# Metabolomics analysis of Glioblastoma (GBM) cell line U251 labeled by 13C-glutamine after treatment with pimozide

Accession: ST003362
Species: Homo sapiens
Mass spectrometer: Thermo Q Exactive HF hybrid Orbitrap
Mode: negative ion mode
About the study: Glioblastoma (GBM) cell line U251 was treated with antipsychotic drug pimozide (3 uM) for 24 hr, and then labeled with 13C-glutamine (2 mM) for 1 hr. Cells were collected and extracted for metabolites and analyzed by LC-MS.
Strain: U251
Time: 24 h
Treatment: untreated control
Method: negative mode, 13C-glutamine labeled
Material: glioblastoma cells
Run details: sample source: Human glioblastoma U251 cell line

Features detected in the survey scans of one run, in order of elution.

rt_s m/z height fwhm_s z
1336 191.866 5.4e5 6 -
1336 221.842 3.0e5 6 -
1336 135.971 2.6e5 17 -
1336 197.902 2.2e5 57 -
1337 189.869 9.7e5 7 -
1337 225.897 6.8e5 19 -
1337 265.850 5.0e5 6 1
1337 219.845 4.1e5 6 -
1337 227.894 2.1e5 22 -
1337 68.996 2.6e5 5 -
1338 158.847 2.2e5 6 -
1338 187.861 1.6e6 6 -
1338 164.836 1.0e6 7 -
1338 189.858 9.8e5 6 -
1339 143.865 1.8e5 6 -
1339 138.860 2.3e5 21 -
1339 191.855 1.6e5 6 -
1339 141.868 3.1e5 6 -
1339 214.880 2.3e5 6 -
1339 275.879 1.5e5 65 -
1340 197.890 3.6e5 12 -
1343 258.915 2.3e5 23 -
1344 345.407 1.7e5 28 -
1344 102.949 1.1e6 34 -
1344 180.900 6.0e5 36 1
1345 172.868 4.8e5 48 -
1345 160.954 4.5e5 32 -
1345 191.931 3.5e5 35 -
1345 116.964 1.6e5 30 -
1345 126.881 7.1e5 48 -
1345 128.878 4.4e5 47 -
1346 187.929 8.0e5 32 -
1346 143.939 3.5e5 28 -
1346 350.874 1.8e5 20 -
1346 144.943 2.9e5 35 -
1346 128.975 1.4e6 31 -
1346 336.858 7.1e5 21 1
1346 326.830 2.2e5 19 -
1347 204.944 1.2e6 32 -
1347 170.871 7.4e5 48 -
1348 308.863 2.6e5 22 -
1350 188.933 5.2e5 34 -
1350 337.410 1.5e5 28 -
1350 204.956 2.2e5 54 -
1351 307.855 2.7e5 31 -
1353 152.979 6.9e5 37 -
1353 209.927 3.9e5 36 -
1353 249.941 3.7e5 54 -
1354 199.898 3.9e5 48 -
1354 86.008 1.7e5 7 -
1360 207.931 1.2e6 60 -
1360 96.969 4.2e5 52 -
1360 172.937 2.7e5 62 -
1361 102.976 1.2e6 42 -
1362 178.958 1.9e5 52 -
